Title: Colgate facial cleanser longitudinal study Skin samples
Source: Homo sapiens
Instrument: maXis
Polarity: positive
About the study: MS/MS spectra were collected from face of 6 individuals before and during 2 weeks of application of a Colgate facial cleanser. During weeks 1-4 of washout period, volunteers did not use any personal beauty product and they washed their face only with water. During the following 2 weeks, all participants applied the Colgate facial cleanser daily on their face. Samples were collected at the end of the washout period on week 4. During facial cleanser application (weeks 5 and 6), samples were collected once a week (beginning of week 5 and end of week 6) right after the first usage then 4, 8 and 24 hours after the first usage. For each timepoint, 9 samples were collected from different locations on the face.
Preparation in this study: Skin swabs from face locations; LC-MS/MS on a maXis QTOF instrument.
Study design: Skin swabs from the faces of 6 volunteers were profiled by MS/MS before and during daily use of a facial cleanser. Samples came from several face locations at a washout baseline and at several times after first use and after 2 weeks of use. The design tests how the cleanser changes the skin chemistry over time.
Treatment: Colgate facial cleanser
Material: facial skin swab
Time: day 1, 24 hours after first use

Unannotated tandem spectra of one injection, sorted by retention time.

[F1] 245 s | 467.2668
{467.2619, 100}
{465.2628, 45}
{465.2329, 40}
{229.1307, 20}
{252.1328, 19}
{241.0825, 19}
{309.1616, 18}
{225.1144, 17}
{331.2074, 17}
{251.1296, 17}
{265.1437, 16}
{327.1925, 16}
{249.1483, 16}
{433.3123, 16}

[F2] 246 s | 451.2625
{451.2681, 100}
{449.2513, 28}
{335.1835, 20}
{393.2249, 10}
{291.1577, 9}
{309.1604, 9}
{251.1254, 8}
{449.2151, 7}
{433.2419, 6}
{225.1160, 6}
{137.0971, 6}
{305.1377, 5}
{250.1508, 5}
{367.1520, 5}

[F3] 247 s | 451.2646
{451.2671, 100}
{251.1243, 16}
{449.2486, 15}
{335.1805, 13}
{309.1656, 12}
{310.1709, 12}
{393.2300, 8}
{307.1002, 6}
{337.1005, 6}
{174.1251, 6}
{165.0899, 6}
{235.1721, 6}
{110.0729, 6}
{226.0620, 6}

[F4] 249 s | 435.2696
{435.2655, 100}
{433.2517, 25}
{416.2476, 9}
{418.2658, 8}
{433.1914, 7}
{417.2661, 7}
{184.0721, 7}
{171.1047, 7}
{163.0715, 6}
{363.1546, 6}
{203.1115, 6}
{208.1676, 6}
{283.1751, 5}
{124.0500, 5}

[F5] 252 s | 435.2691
{435.2724, 100}
{433.2560, 22}
{417.2619, 8}
{251.1190, 6}
{225.0887, 6}
{418.2582, 6}
{113.0956, 6}
{205.0471, 6}
{239.1748, 5}
{215.1797, 5}
{209.0856, 5}
{117.0714, 5}
{97.0922, 5}
{224.0919, 4}

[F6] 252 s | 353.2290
{353.2263, 100}
{351.2237, 14}
{229.1246, 4}
{232.1123, 4}
{94.0723, 4}
{143.1118, 4}
{159.1156, 4}
{184.0984, 4}
{289.1272, 3}
{317.1720, 3}
{201.0634, 3}
{351.1684, 3}
{123.1141, 3}
{335.2367, 3}

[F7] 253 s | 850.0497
{808.0009, 100}
{850.0482, 33}
{808.9962, 16}
{219.1403, 11}
{675.9796, 11}
{676.0109, 8}
{207.0684, 8}
{125.0568, 6}
{319.9329, 6}
{451.9521, 6}
{655.9636, 6}
{519.3210, 6}
{157.1076, 6}
{583.9775, 6}

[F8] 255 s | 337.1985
{337.1939, 100}
{335.2251, 25}
{167.0703, 17}
{335.1809, 14}
{292.8907, 14}
{318.2437, 12}
{163.1080, 12}
{171.1206, 12}
{272.1605, 12}
{321.2478, 12}
{105.0671, 12}
{241.0893, 12}
{195.0931, 11}
{319.2310, 11}

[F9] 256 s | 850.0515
{807.9992, 100}
{850.0551, 36}
{809.0032, 12}
{192.0693, 10}
{675.9763, 9}
{810.0076, 9}
{157.0946, 7}
{635.9610, 7}
{207.0673, 7}
{676.9954, 7}
{289.1816, 7}
{477.2820, 7}
{563.9523, 7}
{543.9404, 6}

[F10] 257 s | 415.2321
{415.2377, 100}
{227.1279, 33}
{189.1162, 29}
{181.0500, 24}
{125.0948, 14}
{274.2703, 13}
{297.2176, 13}
{153.0507, 12}
{106.0742, 12}
{215.1264, 12}
{297.1558, 11}
{98.1050, 11}
{97.0981, 11}
{171.1013, 10}

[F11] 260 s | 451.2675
{451.2668, 100}
{449.2506, 74}
{165.0874, 41}
{333.1626, 33}
{449.2061, 23}
{267.1562, 21}
{153.0916, 20}
{161.0659, 18}
{292.1575, 17}
{311.1763, 17}
{174.1009, 17}
{327.1716, 17}
{209.1533, 16}
{225.1534, 14}

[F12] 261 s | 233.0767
{155.0888, 100}
{161.0640, 35}

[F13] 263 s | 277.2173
{165.0803, 100}
{277.2195, 82}
{189.1626, 67}
{181.1210, 63}
{275.1978, 60}
{207.1426, 56}
{174.0871, 55}
{93.0729, 54}
{179.1094, 50}
{79.0566, 47}
{175.1112, 47}
{229.9969, 44}
{220.1079, 41}
{257.1933, 40}

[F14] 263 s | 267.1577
{209.1122, 100}

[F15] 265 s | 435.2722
{435.2668, 100}
{433.2564, 28}
{308.1899, 13}
{335.1972, 11}
{417.2728, 11}
{377.1084, 10}
{183.0997, 10}
{295.2310, 9}
{373.2965, 9}
{433.2005, 9}
{209.0762, 9}
{189.1289, 8}
{389.1653, 8}
{207.1382, 8}

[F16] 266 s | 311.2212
{293.2145, 100}
{211.1348, 49}
{292.1973, 32}
{211.1697, 31}
{95.0474, 30}
{275.2054, 30}
{246.0759, 28}
{294.2105, 28}
{181.1251, 26}
{274.1515, 25}
{183.1035, 25}
{271.1244, 24}
{177.0864, 24}
{113.0598, 23}

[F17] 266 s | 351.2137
{351.2120, 100}
{349.1961, 39}
{179.1201, 12}
{189.0934, 11}
{208.1398, 9}
{229.1554, 9}
{315.1899, 8}
{177.1283, 8}
{187.0773, 8}
{247.0808, 8}
{177.0503, 8}
{299.1638, 8}
{249.1485, 7}
{267.1756, 7}

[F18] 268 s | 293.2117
{293.2078, 100}
{275.2072, 38}
{277.1812, 34}
{167.0987, 24}
{218.1564, 21}
{145.1036, 21}
{193.1593, 19}
{123.0796, 19}
{107.0898, 17}
{249.1825, 16}
{266.1178, 16}
{177.0837, 15}
{131.0872, 14}
{291.1506, 14}

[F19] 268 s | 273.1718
{255.1576, 100}
{227.1294, 63}
{117.0574, 23}
{238.0710, 20}
{168.1139, 19}
{163.1088, 18}
{209.1179, 17}
{271.1885, 17}
{165.0699, 16}
{138.0486, 14}
{256.1616, 13}
{191.1122, 12}
{177.1232, 11}
{211.1195, 11}

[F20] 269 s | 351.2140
{351.2113, 100}
{349.2036, 35}
{315.1970, 10}
{121.0931, 10}
{163.1120, 10}
{193.0802, 10}
{294.1414, 8}
{293.1067, 8}
{176.1131, 7}
{334.2104, 7}
{334.2547, 7}
{249.1437, 7}
{162.1359, 7}
{151.0698, 6}

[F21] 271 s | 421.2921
{421.2936, 100}
{419.2746, 14}
{419.2394, 7}
{403.2849, 7}
{341.1552, 5}
{87.0422, 5}
{229.0401, 5}
{119.0877, 5}
{400.4803, 5}
{167.0713, 5}
{311.1941, 5}
{182.0682, 4}
{104.0561, 4}
{401.2635, 4}

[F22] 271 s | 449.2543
{241.1487, 100}
{447.2438, 96}
{227.1252, 91}
{447.2860, 89}
{203.1269, 84}
{139.0494, 78}
{145.0643, 75}
{431.2304, 75}
{251.1776, 73}
{159.0748, 70}
{193.1126, 69}
{224.1760, 64}
{434.2609, 61}
{251.1416, 60}

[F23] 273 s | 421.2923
{421.2911, 100}
{419.2704, 9}
{403.2874, 8}
{419.2462, 6}
{187.0834, 5}
{419.2199, 5}
{162.0703, 4}
{174.1305, 4}
{94.0431, 4}
{205.0683, 4}
{227.1192, 4}
{405.2222, 4}
{253.1891, 3}
{250.1908, 3}

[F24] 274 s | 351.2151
{351.2119, 100}
{349.1963, 15}
{291.1129, 14}
{101.0854, 14}
{93.0656, 13}
{254.1512, 13}
{127.0753, 13}
{207.1395, 13}
{99.0429, 12}
{281.1265, 11}
{345.2162, 11}
{251.1539, 10}
{176.1159, 9}
{267.1542, 9}

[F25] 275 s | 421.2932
{421.2909, 100}
{419.2809, 21}
{419.2339, 15}
{112.0785, 11}
{403.2693, 11}
{187.0981, 11}
{345.1731, 10}
{175.0930, 9}
{189.1268, 8}
{165.0892, 8}
{361.2282, 8}
{145.0977, 8}
{268.0964, 8}
{419.2007, 8}

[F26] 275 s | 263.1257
{263.1228, 100}
{185.1256, 11}
{201.1107, 11}
{193.0893, 11}
{173.1358, 9}
{109.8452, 4}

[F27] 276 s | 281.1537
{281.1505, 100}
{263.1627, 35}
{149.1001, 28}
{263.1398, 26}
{199.0668, 23}
{211.0733, 22}
{109.0986, 21}
{118.0620, 19}
{149.1303, 19}
{125.0882, 17}
{163.1088, 17}
{127.1445, 16}
{195.0934, 16}
{279.2092, 15}

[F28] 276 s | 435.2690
{435.2681, 100}
{319.1899, 27}
{433.2467, 15}
{433.2164, 10}
{97.0675, 10}
{377.2438, 9}
{359.2141, 9}
{401.2571, 9}
{322.1859, 8}
{291.1483, 8}
{174.0740, 8}
{338.1656, 8}
{262.1182, 7}
{345.1671, 7}

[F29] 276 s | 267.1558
{267.1589, 100}
{251.2014, 26}
{249.1828, 19}
{185.1223, 17}
{105.0724, 12}
{219.0590, 12}
{111.0811, 11}
{239.0293, 10}
{209.1962, 10}
{227.0852, 9}
{101.0595, 8}
{125.0523, 7}
{223.1730, 7}
{233.1555, 5}

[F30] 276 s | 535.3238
{535.3251, 100}
{533.2982, 50}
{195.0956, 12}
{161.1314, 12}
{205.1265, 12}
{376.2402, 11}
{533.2523, 11}
{419.2406, 11}
{220.1353, 10}
{233.0822, 9}
{334.1644, 9}
{341.1943, 9}
{207.0603, 9}
{193.1237, 9}

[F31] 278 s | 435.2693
{435.2678, 100}
{157.1241, 26}
{277.1930, 19}
{339.1716, 17}
{365.2826, 16}
{433.2670, 16}
{246.1511, 16}
{355.2693, 15}
{433.1664, 12}
{419.2825, 12}
{335.1808, 12}
{383.1881, 12}
{109.0618, 11}
{331.2069, 11}

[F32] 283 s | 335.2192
{335.2176, 100}
{333.2030, 10}
{247.1505, 4}
{251.1628, 4}
{202.1019, 4}
{209.1067, 4}
{245.1538, 4}
{105.0701, 3}
{296.2341, 3}
{113.0629, 3}
{231.1553, 3}
{231.0588, 3}
{295.0970, 3}
{189.1061, 3}

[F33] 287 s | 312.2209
{310.1562, 100}
{165.1308, 28}
{275.2065, 28}
{293.2068, 27}
{295.2254, 26}
{207.1057, 23}
{277.1735, 23}
{159.1183, 22}
{99.0407, 22}
{238.1185, 21}
{133.0594, 20}
{121.1049, 18}
{163.0807, 18}
{278.2525, 15}

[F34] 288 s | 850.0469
{808.0028, 100}
{850.0450, 39}
{809.0018, 19}
{675.9791, 17}
{543.9672, 5}
{451.9484, 5}
{635.9680, 5}
{655.9651, 4}
{245.9360, 4}
{563.9706, 4}
{319.9311, 4}
{299.9344, 3}

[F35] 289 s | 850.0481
{807.9979, 100}
{850.0466, 48}
{809.0076, 15}
{675.9838, 15}
{248.9104, 6}
{543.9689, 6}
{299.9268, 6}
{245.9327, 5}
{655.9814, 5}
{848.4782, 5}
{471.9576, 4}
{207.0618, 4}
{236.9532, 4}
{429.9502, 4}

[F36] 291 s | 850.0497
{807.9991, 100}
{850.0590, 41}
{809.0073, 22}
{563.9621, 12}
{431.9459, 12}
{359.9441, 10}
{301.2910, 10}
{675.9843, 9}
{240.2315, 7}
{810.0126, 7}
{543.9600, 7}
{230.1161, 7}
{246.9205, 6}
{299.9402, 5}

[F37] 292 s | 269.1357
{269.1357, 100}
{99.0785, 9}
{267.1592, 8}
{141.0889, 6}
{199.1688, 6}
{229.2169, 6}
{237.1337, 5}
{240.2287, 4}
{235.1989, 4}
{171.1367, 4}
{200.1669, 4}
{223.2035, 4}
{173.1252, 3}
{237.2175, 3}

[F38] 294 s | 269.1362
{269.1341, 100}
{97.1025, 28}
{115.1096, 23}
{208.1016, 23}
{179.1883, 22}
{223.0744, 20}
{209.1940, 17}
{267.1540, 17}
{122.1035, 16}
{115.0712, 14}
{251.1929, 12}
{251.1525, 12}
{241.0626, 11}
{240.2276, 8}

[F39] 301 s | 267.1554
{249.1875, 100}
{249.1474, 59}
{99.0462, 48}
{137.0578, 43}
{167.0795, 40}
{163.1498, 39}
{107.0854, 38}
{97.0628, 36}
{142.1276, 34}
{113.0624, 31}
{207.1228, 25}
{265.2497, 21}
{251.2403, 12}
{239.2108, 9}

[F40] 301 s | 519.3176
{519.3179, 100}
{517.3112, 46}
{265.1434, 32}
{99.0807, 30}
{445.2928, 25}
{125.0961, 22}
{335.2645, 21}
{291.0851, 21}
{102.0687, 20}
{200.1463, 20}
{233.1174, 19}
{251.1077, 18}
{189.0926, 18}
{195.1203, 16}

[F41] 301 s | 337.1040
{335.2217, 100}
{113.0937, 27}
{164.1185, 22}
{175.1213, 18}
{227.1644, 17}
{273.1805, 16}
{224.0925, 15}
{184.0914, 15}
{273.2282, 14}
{223.1322, 14}
{196.1147, 13}
{138.0567, 12}
{199.1419, 12}
{317.2175, 12}

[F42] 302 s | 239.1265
{239.1276, 100}
{163.0780, 36}
{181.0974, 28}
{223.1745, 19}
{180.1342, 17}
{205.1917, 13}
{163.2117, 3}

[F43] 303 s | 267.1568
{267.1559, 100}
{233.1189, 17}
{239.1019, 16}
{231.2203, 14}
{227.1954, 12}
{248.2382, 12}
{121.0999, 12}
{155.1032, 12}
{249.1853, 12}
{151.0796, 11}
{163.1142, 11}
{167.1030, 7}
{151.1096, 6}
{231.1255, 3}

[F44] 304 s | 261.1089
{107.0681, 100}
{123.0786, 98}
{95.0850, 89}
{173.1300, 72}
{247.0938, 71}
{199.1612, 52}
{225.0733, 51}

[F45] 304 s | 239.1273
{163.1108, 100}
{163.0824, 66}
{97.0993, 58}
{105.0354, 48}
{221.1904, 45}
{221.1352, 38}
{220.2518, 23}
{197.1694, 15}

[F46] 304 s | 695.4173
{695.4108, 100}
{451.2703, 8}
{507.2737, 8}
{153.0957, 8}
{227.1292, 8}
{356.2313, 7}
{231.1758, 6}
{693.3969, 6}
{184.0744, 6}
{398.2484, 6}
{114.1044, 6}
{687.4292, 6}
{139.1102, 5}
{449.2431, 5}

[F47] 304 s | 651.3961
{651.3958, 100}
{649.3577, 49}
{211.1344, 25}
{347.1806, 24}
{223.0953, 23}
{309.1617, 22}
{85.0293, 21}
{339.2574, 21}
{351.1500, 21}
{549.3237, 20}
{532.3095, 19}
{327.1749, 19}
{123.1154, 19}
{337.1108, 19}

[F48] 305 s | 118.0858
{118.0856, 100}
{117.1150, 18}
{118.1216, 14}
{118.0493, 11}

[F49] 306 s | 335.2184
{335.2174, 100}
{83.0823, 24}
{163.0392, 22}
{233.1651, 20}
{295.2462, 20}
{299.2091, 19}
{149.0949, 17}
{239.1944, 17}
{111.1147, 16}
{171.1087, 16}
{215.1435, 16}
{247.1505, 16}
{309.1955, 16}
{317.2324, 16}

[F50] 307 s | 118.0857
{118.0862, 100}
{117.0668, 18}
{118.1265, 10}

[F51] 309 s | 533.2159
{533.2160, 100}
{295.1326, 26}
{167.0667, 19}
{291.1017, 18}
{311.2312, 17}
{189.0930, 16}
{253.1180, 16}
{163.0416, 16}
{169.1219, 14}
{291.2036, 14}
{231.1810, 12}
{265.1179, 12}
{161.0984, 12}
{197.0905, 11}

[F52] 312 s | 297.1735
{279.2308, 100}
{99.0763, 48}
{295.1814, 36}
{277.1874, 29}
{106.0741, 27}
{280.2516, 24}
{143.0069, 24}
{171.1127, 21}
{250.1945, 20}
{197.1502, 20}
{137.0903, 19}
{180.1220, 19}
{240.2336, 19}
{81.0716, 19}

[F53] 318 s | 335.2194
{335.2162, 100}
{137.1315, 6}
{317.2218, 6}
{252.1710, 6}
{107.0476, 6}
{131.0848, 5}
{171.1084, 5}
{119.0883, 5}
{273.1824, 5}
{137.0932, 5}
{318.2585, 4}
{218.1847, 4}
{233.1525, 4}
{203.1083, 4}

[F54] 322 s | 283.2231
{283.2244, 100}
{255.1645, 14}
{110.1051, 12}
{102.0625, 11}
{153.1005, 9}
{207.2061, 9}
{155.1107, 8}
{221.1843, 7}
{266.3145, 7}
{96.0787, 7}
{281.0916, 6}
{236.2033, 6}

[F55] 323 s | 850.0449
{807.9998, 100}
{850.0482, 43}
{808.9984, 18}
{675.9772, 11}
{655.9718, 4}
{299.9320, 4}
{563.9671, 4}
{695.9882, 3}
{677.9823, 3}
{319.9373, 3}

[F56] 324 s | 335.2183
{335.2179, 100}
{137.0959, 9}
{248.1254, 8}
{241.1425, 7}
{235.1292, 7}
{131.0831, 7}
{150.0626, 7}
{333.1667, 7}
{135.1152, 6}
{201.1219, 6}
{173.1149, 6}
{177.0857, 5}
{125.0592, 5}
{273.1755, 5}

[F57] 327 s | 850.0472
{807.9958, 100}
{850.0547, 39}
{675.9840, 17}
{563.9629, 13}
{809.0010, 13}
{655.9741, 10}
{246.9217, 7}
{451.9576, 7}
{250.9115, 7}
{248.9245, 6}
{241.1385, 6}
{329.3070, 6}
{431.9468, 6}
{369.9339, 5}

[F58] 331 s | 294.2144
{294.2131, 100}
{109.1040, 53}
{211.1712, 42}
{277.1997, 35}
{99.0770, 33}
{109.0622, 32}
{259.1992, 29}
{193.1585, 29}
{292.2328, 28}
{189.1632, 27}
{219.2071, 27}
{275.2135, 26}
{161.0774, 25}
{193.0941, 23}

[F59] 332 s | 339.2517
{337.1046, 100}
{322.1799, 23}
{321.1768, 16}
{157.1010, 15}
{161.0954, 14}
{293.2053, 14}
{267.2036, 14}
{305.2096, 14}
{119.0502, 13}
{323.2150, 12}
{257.1890, 12}
{303.2483, 12}
{323.2557, 12}
{337.2462, 11}

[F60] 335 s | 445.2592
{305.2688, 100}
{349.2942, 70}
{306.2726, 13}
{366.3210, 10}
{113.0610, 9}
{350.2901, 8}
{363.3028, 7}
{155.1098, 6}
{199.1483, 6}
{109.1007, 6}
{195.1175, 6}
{151.1006, 5}
{152.1003, 5}
{443.2940, 5}
